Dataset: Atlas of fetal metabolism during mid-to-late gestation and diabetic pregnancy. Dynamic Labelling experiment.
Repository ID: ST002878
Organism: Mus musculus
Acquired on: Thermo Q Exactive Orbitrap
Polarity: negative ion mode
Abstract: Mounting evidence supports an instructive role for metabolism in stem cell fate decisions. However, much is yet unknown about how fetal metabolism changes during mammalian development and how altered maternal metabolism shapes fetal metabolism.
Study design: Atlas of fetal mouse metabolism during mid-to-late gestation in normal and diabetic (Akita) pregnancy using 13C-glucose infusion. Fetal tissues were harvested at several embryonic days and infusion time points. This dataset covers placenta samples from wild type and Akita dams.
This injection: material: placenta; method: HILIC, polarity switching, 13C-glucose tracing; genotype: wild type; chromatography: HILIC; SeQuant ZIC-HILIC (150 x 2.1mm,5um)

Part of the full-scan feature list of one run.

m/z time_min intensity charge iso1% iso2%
201.0502 8.09 6.2e4 - - -
267.9569 8.09 5.5e4 - - -
166.0130 8.09 5.3e4 - - -
150.0382 8.09 4.5e4 - - -
195.9767 8.09 3.8e4 - - -
785.0457 8.09 3.8e4 - - -
306.0654 8.09 3.6e4 - - -
448.1109 8.09 3.6e4 - - -
323.0762 8.09 3.3e4 - - -
140.0008 8.09 2.1e4 - - -
323.1081 8.09 2.0e4 - - -
144.0438 8.09 2.0e4 - - -
74.9893 8.09 1.7e4 - - -
317.1088 8.09 1.5e4 - - -
257.9329 8.09 1.5e4 - - -
124.0388 8.09 1.4e4 - - -
217.9877 8.14 1.9e5 - - -
203.0658 8.14 1.8e5 - - -
180.0027 8.14 1.7e5 - - -
219.0608 8.14 1.7e5 - - -
260.0875 8.14 1.7e5 - - -
233.0765 8.14 1.6e5 - - -
351.0979 8.14 1.5e5 - - -
589.0203 8.14 1.3e5 - - -
466.0116 8.14 1.2e5 - - -
463.9758 8.14 1.2e5 - - -
444.0296 8.14 1.2e5 - - -
201.9847 8.14 1.2e5 - - -
263.9409 8.14 1.0e5 - - -
481.9854 8.14 8.9e4 - - -
239.0329 8.14 8.9e4 - - -
198.0521 8.14 8.6e4 - - -
279.9148 8.14 8.3e4 - - -
78.9549 8.14 7.7e4 - - -
769.0719 8.14 7.7e4 - - -
346.9749 8.14 7.1e4 - - -
168.9891 8.14 6.8e4 - - -
210.9851 8.14 6.3e4 - - -
138.9784 8.14 5.9e4 - - -
497.0995 8.14 4.2e4 - - -
604.9940 8.14 4.1e4 - - -
177.0389 8.14 2.6e4 - - -
331.0702 8.14 2.3e4 - - -
223.9928 8.14 2.2e4 - - -
290.0980 8.14 1.8e4 - - -
156.0109 8.14 1.7e4 - - -
170.0554 8.14 1.6e4 - - -
239.0584 8.14 1.6e4 - - -
290.9664 8.20 1.6e5 - - -
615.1426 8.20 1.2e5 - - -
467.0885 8.20 7.8e4 - - -
246.0717 8.20 6.0e4 - - -
140.0700 8.20 5.5e4 - - -
323.0605 8.20 4.2e4 - - -
281.9512 8.20 4.1e4 - - -
276.0824 8.20 3.5e4 - - -
228.0612 8.20 2.8e4 - - -
312.1706 8.20 2.0e4 - - -
144.1014 8.20 1.7e4 - - -
400.9877 8.25 1.8e5 - - -
275.9433 8.25 1.7e5 - - -
105.0177 8.25 1.4e5 - - -
439.0834 8.25 1.0e5 - - -
241.9587 8.25 1.0e5 - - -
221.0587 8.25 8.7e4 - - -
141.0074 8.25 8.6e4 - - -
162.9561 8.25 8.1e4 - - -
261.0063 8.25 7.6e4 - - -
298.0684 8.25 7.1e4 - - -
231.0260 8.25 7.0e4 - - -
425.9901 8.25 6.9e4 - - -
431.0366 8.25 6.1e4 - - -
291.0822 8.25 5.7e4 - - -
163.0232 8.25 5.2e4 - - -
316.0421 8.25 4.7e4 - - -
148.0420 8.25 3.8e4 - - -
397.1283 8.25 2.8e4 - - -
192.0215 8.25 2.1e4 - - -
368.0499 8.25 2.1e4 - - -
495.0986 8.25 1.8e4 - - -
503.9973 8.25 1.7e4 - - -
357.9459 8.31 2.0e5 - - -
140.0047 8.31 1.6e5 - - -
622.0662 8.31 1.2e5 - - -
266.0870 8.31 1.2e5 - - -
422.9698 8.31 9.2e4 - - -
523.9964 8.31 8.8e4 - - -
545.9781 8.31 8.7e4 - - -
326.9871 8.31 7.6e4 - - -
297.9540 8.31 7.0e4 - - -
232.0205 8.31 6.4e4 - - -
455.9220 8.31 6.2e4 - - -
395.9013 8.31 5.3e4 - - -
520.9460 8.31 5.3e4 - - -
694.9178 8.31 5.2e4 - - -
425.9961 8.31 5.0e4 - - -
78.9599 8.31 5.0e4 - - -
663.0447 8.31 3.6e4 - - -
364.0636 8.31 3.2e4 - - -
280.0119 8.31 2.8e4 - - -
